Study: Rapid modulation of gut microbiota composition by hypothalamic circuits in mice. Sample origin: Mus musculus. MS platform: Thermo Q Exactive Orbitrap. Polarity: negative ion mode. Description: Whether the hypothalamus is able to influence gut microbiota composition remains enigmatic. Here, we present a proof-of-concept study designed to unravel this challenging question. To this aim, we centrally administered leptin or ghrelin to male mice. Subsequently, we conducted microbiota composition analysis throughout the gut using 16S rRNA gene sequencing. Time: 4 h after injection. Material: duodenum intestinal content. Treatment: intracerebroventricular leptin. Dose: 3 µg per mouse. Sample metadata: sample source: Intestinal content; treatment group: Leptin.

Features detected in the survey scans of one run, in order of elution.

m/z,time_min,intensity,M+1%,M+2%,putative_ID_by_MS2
80.9753,0.29,9.0e5,-,-,
61.9883,0.62,7.8e6,-,-,
149.9956,0.62,5.2e6,-,-,
80.9752,0.62,9.2e5,-,-,
91.0044,0.67,6.9e7,2,-,
86.0001,0.67,1.3e6,-,-,
68.9958,0.72,9.5e5,-,-,
91.0044,0.83,7.0e7,-,-,
265.1477,0.83,1.7e6,-,-,
465.3054,0.89,3.7e7,31,3,
327.2333,0.89,2.6e6,-,-,
602.4460,0.94,3.0e6,-,-,
399.2758,0.94,2.1e6,25,-,
313.2386,0.94,1.4e6,-,-,
321.2108,1.00,1.4e6,-,-,
91.0044,1.06,8.7e7,2,-,
498.2900,1.06,5.5e7,30,3,
512.2687,1.06,2.0e7,28,-,C26H42NO7S-
112.9870,1.06,1.8e7,2,-,
149.9956,1.06,1.2e7,-,-,
68.9958,1.06,1.0e6,-,-,
277.1227,1.11,9.3e5,-,-,
126.9372,1.17,1.2e6,-,-,
128.9343,1.17,8.8e5,-,-,
221.0128,1.23,3.2e6,5,3,
103.0411,1.23,3.1e6,-,-,
451.2701,1.23,2.1e6,-,-,
182.9895,1.28,1.5e8,3,-,
228.9945,1.28,8.8e7,4,1,
61.9883,1.28,1.0e7,-,-,
514.2839,1.28,7.5e6,27,4,
437.2910,1.28,4.5e6,24,-,
132.9931,1.28,2.9e6,-,-,
245.9843,1.28,2.2e6,-,-,
166.9948,1.28,1.2e6,-,-,
117.0571,1.34,7.9e7,-,-,
172.0991,1.34,3.9e7,-,-,
131.0726,1.34,1.2e7,-,-,
83.0255,1.34,4.5e6,-,-,
130.0603,1.34,2.3e6,-,-,
187.0985,1.34,2.2e6,-,-,
96.9610,1.34,1.3e6,-,-,
287.0358,1.34,1.2e6,-,-,
373.2598,1.34,1.2e6,-,-,
165.0567,1.34,1.1e6,-,-,
103.0411,1.39,1.3e7,4,-,
149.9956,1.39,6.4e6,-,-,
158.0833,1.39,4.5e6,-,-,
375.2754,1.39,9.1e5,-,-,
190.0553,1.44,7.1e6,-,-,
202.1093,1.44,2.3e6,-,-,
361.2021,1.44,8.7e5,-,-,
112.9870,1.50,2.8e8,2,-,
68.9958,1.50,1.8e7,-,-,
465.3044,1.50,1.6e7,-,-,
296.9814,1.50,4.6e6,-,-,
124.9563,1.50,4.1e6,-,-,
135.0312,1.50,3.7e6,-,-,
89.0225,1.50,2.6e6,-,-,
89.0232,1.50,2.4e6,-,-,
432.2215,1.50,1.1e6,-,-,
351.0545,1.50,1.0e6,-,-,
400.2165,1.50,9.7e5,-,-,
176.0396,1.50,9.2e5,-,-,
99.0097,1.50,8.9e5,-,-,
135.9722,1.55,2.0e7,2,4,
385.2234,1.55,1.2e7,-,-,C20H33O7-
453.2857,1.55,9.5e6,27,-,cholic acid; C24H40O5 [M+HCOO]-
130.0522,1.55,5.9e6,-,-,
217.0657,1.55,2.9e6,-,-,C8H13N2O3S-
407.2805,1.55,2.5e6,-,-,C24H39O5-
129.0207,1.55,2.0e6,-,-,
235.0283,1.55,1.6e6,-,-,
321.2106,1.55,1.5e6,-,-,
365.2336,1.55,1.2e6,-,-,
115.0414,1.61,2.2e6,-,-,
162.0242,1.61,2.1e6,-,-,
131.0362,1.61,1.7e6,-,-,
736.5201,1.61,1.4e6,46,-,
147.0675,1.61,1.3e6,-,-,
203.0504,1.61,8.8e5,-,-,
89.0251,1.66,1.1e8,4,-,
337.0388,1.66,2.4e6,16,-,
218.1040,1.72,4.6e7,10,-,
321.0441,1.72,2.6e7,14,4,
281.0989,1.72,6.6e6,-,-,
254.0801,1.72,5.8e6,-,-,
163.0260,1.72,2.9e6,-,-,
256.0772,1.72,1.9e6,-,-,
207.0516,1.72,1.6e6,-,-,
137.0369,1.72,8.9e5,-,-,
241.1197,1.77,1.1e6,-,-,
760.5611,1.77,9.7e5,-,-,
379.2127,1.77,8.8e5,23,-,
115.0050,1.83,6.8e6,-,-,
259.1297,1.83,1.6e6,-,-,
192.0345,1.83,9.0e5,7,-,
201.0888,1.88,4.9e6,-,-,
61.9883,1.88,3.7e6,-,-,
514.2836,1.88,3.0e6,29,4,
